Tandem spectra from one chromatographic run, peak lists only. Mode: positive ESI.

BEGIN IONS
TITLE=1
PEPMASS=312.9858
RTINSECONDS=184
267.156 100
227.086 58
188.094 53
293.040 46
295.184 38
257.078 30
283.894 29
253.060 22
177.050 21
211.116 20
293.928 20
249.010 19
294.984 19
266.879 19
109.126 19
275.022 18
228.118 18
270.908 18
171.084 18
163.117 17
307.084 16
296.163 16
292.059 15
223.147 15
229.203 15
167.137 15
189.089 15
282.147 15
END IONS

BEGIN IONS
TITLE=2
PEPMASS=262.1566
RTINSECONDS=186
217.922 100
233.955 94
234.962 85
157.961 66
203.908 59
221.916 32
175.958 31
189.926 28
141.916 17
233.050 16
188.066 14
176.998 14
159.034 13
203.212 13
242.956 12
163.905 9
171.938 9
218.993 9
174.936 8
217.193 8
196.004 8
222.875 8
235.924 7
142.084 7
239.015 7
178.053 7
245.179 7
231.898 7
END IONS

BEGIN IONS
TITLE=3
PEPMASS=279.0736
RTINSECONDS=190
219.093 100
259.074 64
236.875 63
234.959 61
234.776 54
137.070 53
244.053 48
211.929 39
219.931 35
201.123 35
243.128 35
260.772 33
235.805 32
214.209 32
147.100 30
161.053 30
260.020 29
249.728 28
184.116 27
261.904 27
218.009 25
148.974 25
237.055 25
231.952 24
231.024 23
187.053 22
254.897 22
263.980 22
END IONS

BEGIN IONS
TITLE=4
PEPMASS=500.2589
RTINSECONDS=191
337.086 100
473.232 90
472.222 86
338.014 76
471.206 59
484.095 53
233.937 47
481.006 43
482.030 39
335.021 35
464.047 35
339.140 35
453.028 34
490.428 32
475.882 32
456.087 30
404.970 28
437.069 26
309.985 25
452.737 24
465.082 23
492.303 22
483.093 22
474.326 22
340.075 21
472.866 20
482.309 19
454.168 18
END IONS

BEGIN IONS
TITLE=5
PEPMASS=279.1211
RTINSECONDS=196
175.104 100
260.038 76
235.138 43
103.079 39
263.199 35
262.044 35
261.003 34
220.075 34
245.108 27
173.146 19
192.980 19
218.919 18
234.127 17
243.276 17
259.162 16
250.851 16
233.017 16
238.891 16
268.928 16
188.896 15
159.017 15
250.019 15
215.102 15
206.037 14
245.897 13
201.105 13
263.880 13
186.209 12
END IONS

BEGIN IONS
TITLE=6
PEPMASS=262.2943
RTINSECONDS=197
217.959 100
233.959 80
203.930 78
234.987 54
175.994 47
157.917 46
189.950 32
245.142 22
231.064 16
176.880 14
218.964 14
221.896 13
158.985 13
244.073 12
222.898 12
175.048 10
187.103 10
233.106 10
243.085 9
142.035 9
235.815 9
185.886 8
187.967 8
252.022 7
158.046 7
217.011 6
224.899 6
237.134 5
END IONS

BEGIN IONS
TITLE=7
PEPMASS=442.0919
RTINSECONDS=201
423.992 100
405.972 70
425.008 22
406.953 12
414.066 5
425.992 4
413.073 4
415.021 3
422.922 2
422.094 2
423.147 2
END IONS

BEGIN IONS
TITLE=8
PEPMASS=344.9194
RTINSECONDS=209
313.109 100
325.021 91
240.995 32
326.053 21
314.068 17
169.044 13
327.072 12
242.031 6
259.027 6
328.121 4
283.021 4
284.069 3
343.021 2
213.142 2
301.064 2
179.071 2
END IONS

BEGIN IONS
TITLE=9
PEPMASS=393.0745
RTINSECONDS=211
300.073 100
375.089 45
216.057 35
361.040 23
301.082 19
376.062 12
343.107 11
333.074 10
374.058 10
148.980 7
364.015 7
204.033 6
217.070 6
269.123 5
235.049 4
365.120 4
268.214 4
311.973 4
315.030 4
373.103 3
272.023 3
267.089 3
358.203 3
363.118 3
362.021 3
315.936 3
265.105 3
317.137 3
END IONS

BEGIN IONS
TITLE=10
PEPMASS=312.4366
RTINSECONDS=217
177.049 100
188.025 65
145.071 63
178.010 9
146.066 6
117.096 6
189.028 6
295.042 5
175.035 4
176.039 3
END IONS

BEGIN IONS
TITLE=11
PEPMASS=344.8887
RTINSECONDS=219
325.020 100
313.084 68
240.997 60
326.098 39
327.056 20
314.053 19
328.089 15
315.123 12
242.020 10
244.888 10
169.034 9
316.968 8
197.057 8
303.942 8
263.217 7
167.147 7
335.147 7
324.174 6
213.047 6
282.995 6
326.723 6
300.987 6
178.053 5
233.108 5
322.022 5
301.338 5
214.084 5
259.021 5
END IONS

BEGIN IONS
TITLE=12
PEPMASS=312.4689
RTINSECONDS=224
177.032 100
145.089 87
188.060 83
267.065 19
295.234 18
293.227 18
294.051 17
146.099 13
133.070 12
227.175 10
171.112 9
178.050 9
189.013 8
206.022 8
253.252 8
257.161 7
212.272 7
239.090 7
270.152 7
277.092 6
213.156 6
269.070 6
252.995 6
219.212 6
283.947 6
175.072 6
272.813 5
225.067 5
END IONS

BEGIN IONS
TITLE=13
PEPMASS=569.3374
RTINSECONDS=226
537.117 100
519.096 95
550.085 76
496.155 66
551.069 60
533.149 42
552.071 40
469.051 40
534.002 39
483.165 37
521.976 33
553.167 31
494.177 28
520.094 28
521.140 28
515.115 27
544.477 25
393.057 24
505.079 22
451.945 22
545.460 21
538.124 21
441.198 20
542.929 20
343.868 20
506.167 19
527.020 18
532.896 17
END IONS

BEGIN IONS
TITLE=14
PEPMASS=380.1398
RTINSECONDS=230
324.104 100
312.101 80
348.082 24
362.054 22
325.107 19
204.064 14
148.080 13
361.011 12
334.057 11
280.077 9
313.105 9
362.966 8
270.305 7
320.882 7
369.058 7
323.068 7
350.985 6
349.096 6
136.063 6
338.872 6
335.060 5
344.128 5
213.100 5
292.110 5
293.060 5
267.953 4
350.090 4
209.115 4
END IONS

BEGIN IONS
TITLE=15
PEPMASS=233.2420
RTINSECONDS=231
215.000 100
173.076 94
191.866 90
157.922 74
205.013 68
155.959 65
214.155 56
216.108 49
175.053 38
169.112 33
109.120 32
161.990 26
131.113 23
213.084 23
208.928 17
197.021 14
144.052 13
149.021 13
189.083 13
205.943 12
145.082 11
189.905 10
END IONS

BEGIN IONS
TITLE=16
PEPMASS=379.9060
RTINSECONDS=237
249.060 100
361.171 36
336.079 18
322.020 18
363.082 16
324.066 14
360.105 11
362.128 11
350.078 10
266.983 9
312.104 9
348.154 6
350.951 6
319.070 6
334.015 6
323.091 5
250.142 5
335.036 5
361.928 5
325.053 4
307.173 4
295.161 4
252.136 4
337.127 4
163.012 4
154.061 4
349.850 4
356.437 4
END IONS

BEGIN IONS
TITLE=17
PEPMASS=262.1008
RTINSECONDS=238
233.976 100
157.965 99
219.053 68
217.885 66
203.915 65
175.942 50
189.963 37
234.994 27
215.043 26
243.071 24
221.062 17
220.063 17
187.209 16
233.013 16
176.993 13
221.893 13
203.248 13
223.027 12
217.068 12
201.080 11
149.043 11
222.088 10
244.059 10
231.738 10
178.035 9
230.031 9
191.010 8
202.954 8
END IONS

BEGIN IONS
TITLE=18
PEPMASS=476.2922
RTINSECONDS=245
459.224 100
460.168 22
457.157 17
458.186 13
362.138 8
288.075 7
431.983 7
447.090 6
365.077 6
371.154 5
243.032 5
451.503 5
297.105 5
433.062 5
177.079 5
449.929 5
332.064 4
325.005 4
448.088 4
378.147 4
415.227 4
445.075 4
449.155 4
450.800 4
413.115 3
219.098 3
253.148 3
305.989 3
END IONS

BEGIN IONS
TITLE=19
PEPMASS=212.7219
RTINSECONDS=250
193.088 100
183.173 48
182.959 16
195.022 16
144.110 14
175.118 10
166.115 9
185.053 5
194.084 5
138.114 5
111.083 4
174.927 3
137.114 3
156.146 3
END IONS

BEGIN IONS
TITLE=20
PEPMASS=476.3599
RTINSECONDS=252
456.998 100
459.161 90
458.074 72
459.987 54
431.050 42
460.140 27
434.107 23
449.198 22
417.205 20
286.184 19
439.031 18
418.820 18
428.842 18
447.060 17
320.065 16
413.011 16
447.977 16
440.068 15
223.011 14
402.310 14
453.542 13
253.955 13
415.094 13
358.838 12
451.327 12
470.710 12
437.848 11
314.999 11
END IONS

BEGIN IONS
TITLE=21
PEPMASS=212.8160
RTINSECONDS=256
193.082 100
183.092 78
113.928 63
111.098 40
151.928 37
126.075 30
194.023 29
149.022 28
153.084 27
167.960 19
166.022 19
125.147 18
167.147 17
165.209 17
159.052 15
135.084 14
195.083 13
170.083 8
122.986 5
END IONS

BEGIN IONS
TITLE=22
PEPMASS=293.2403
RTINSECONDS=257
275.027 100
264.133 82
274.147 80
248.063 75
178.118 59
215.022 52
236.824 50
167.023 49
233.057 44
262.116 39
276.063 37
131.054 35
236.119 35
220.115 34
196.053 29
235.890 28
262.777 28
251.055 27
264.858 26
239.084 25
258.130 23
265.107 22
209.092 22
247.869 22
237.072 21
203.010 21
219.010 20
139.082 20
END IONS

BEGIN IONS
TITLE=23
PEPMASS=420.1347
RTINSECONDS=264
401.133 100
402.095 57
371.095 25
249.051 18
217.033 14
403.072 12
218.078 10
387.095 10
238.129 7
372.148 6
384.093 6
370.106 5
248.094 5
355.059 5
184.054 4
205.108 4
234.059 4
400.264 4
369.081 3
307.126 3
265.061 3
167.018 3
235.012 3
210.105 3
375.027 3
388.136 3
250.059 3
325.010 2
END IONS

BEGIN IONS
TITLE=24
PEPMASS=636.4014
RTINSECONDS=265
617.089 100
618.068 70
474.020 63
608.080 51
609.127 27
607.193 24
620.194 23
619.042 23
622.135 22
621.105 19
574.114 17
436.121 17
582.608 16
465.013 14
606.021 14
597.693 14
515.415 14
602.980 14
390.048 13
576.014 13
617.195 12
592.087 12
457.003 12
444.105 11
463.143 11
532.567 10
589.062 10
437.031 10
END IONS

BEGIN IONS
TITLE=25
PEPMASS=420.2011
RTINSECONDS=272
401.112 100
402.141 53
249.084 33
371.085 29
404.062 25
403.048 24
244.078 15
234.011 14
376.060 12
238.121 12
384.212 10
218.037 9
389.037 9
383.170 9
392.031 9
387.056 8
375.007 8
287.981 8
217.130 7
184.032 7
374.071 7
396.985 7
359.109 7
358.155 6
398.853 6
331.043 6
226.034 6
392.159 6
END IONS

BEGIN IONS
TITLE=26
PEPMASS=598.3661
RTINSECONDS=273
327.088 100
580.118 81
579.117 71
328.072 68
561.984 63
581.228 60
442.043 56
326.069 47
482.135 37
566.363 29
534.785 28
385.805 26
309.980 24
529.148 24
568.042 24
563.143 23
329.005 23
475.039 22
344.673 22
435.004 22
524.067 21
423.988 21
559.048 21
581.991 20
324.959 20
582.157 20
324.026 19
553.811 19
END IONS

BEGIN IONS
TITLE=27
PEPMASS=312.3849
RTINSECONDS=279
145.086 100
177.058 88
188.027 36
218.051 31
143.070 15
178.017 15
117.120 14
267.103 13
192.032 13
115.107 10
121.042 10
294.983 9
175.998 9
162.055 9
137.091 9
254.022 8
268.001 7
146.119 7
175.101 7
203.065 7
277.020 6
160.089 6
294.067 5
206.071 5
282.041 5
293.167 4
297.023 4
147.012 4
END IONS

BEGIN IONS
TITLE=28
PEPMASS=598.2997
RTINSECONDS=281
579.039 100
582.121 83
580.012 64
581.172 59
570.022 48
537.017 38
550.933 36
568.082 29
562.899 28
552.045 26
432.064 26
575.804 26
555.005 26
554.025 25
564.027 25
542.053 25
589.822 24
507.886 23
580.700 22
571.023 21
452.731 21
553.428 20
450.155 20
580.211 19
567.022 19
485.103 19
561.970 19
561.100 18
END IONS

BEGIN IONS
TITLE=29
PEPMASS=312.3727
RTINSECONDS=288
145.040 100
293.041 90
294.049 76
192.177 74
177.055 62
265.017 59
218.069 58
253.030 52
282.980 52
251.123 52
188.804 50
265.983 47
296.022 43
161.991 41
211.147 39
267.817 38
254.155 37
267.305 36
295.178 34
197.014 33
117.086 32
284.920 32
102.991 29
213.168 29
269.899 28
209.085 27
268.835 25
282.083 24
END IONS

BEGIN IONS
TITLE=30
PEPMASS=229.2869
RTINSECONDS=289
209.210 100
180.968 86
211.035 43
210.065 40
143.991 33
125.053 31
212.928 27
208.834 22
170.178 22
128.116 20
193.084 17
212.240 17
185.178 15
190.990 13
199.021 10
213.990 8
158.017 5
183.923 5
END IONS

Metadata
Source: Fungi
MS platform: amaZon X
Preparation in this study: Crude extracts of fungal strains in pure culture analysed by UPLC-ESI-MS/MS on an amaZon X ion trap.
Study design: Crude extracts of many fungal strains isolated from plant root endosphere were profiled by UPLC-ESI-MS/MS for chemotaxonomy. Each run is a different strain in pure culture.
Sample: method: UPLC-ESI-MS/MS, amaZon X; setting: root endosphere isolate; material: crude extract of pure fungal culture
Data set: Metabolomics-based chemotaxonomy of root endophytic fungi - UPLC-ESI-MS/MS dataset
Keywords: Endophytes, Fungi
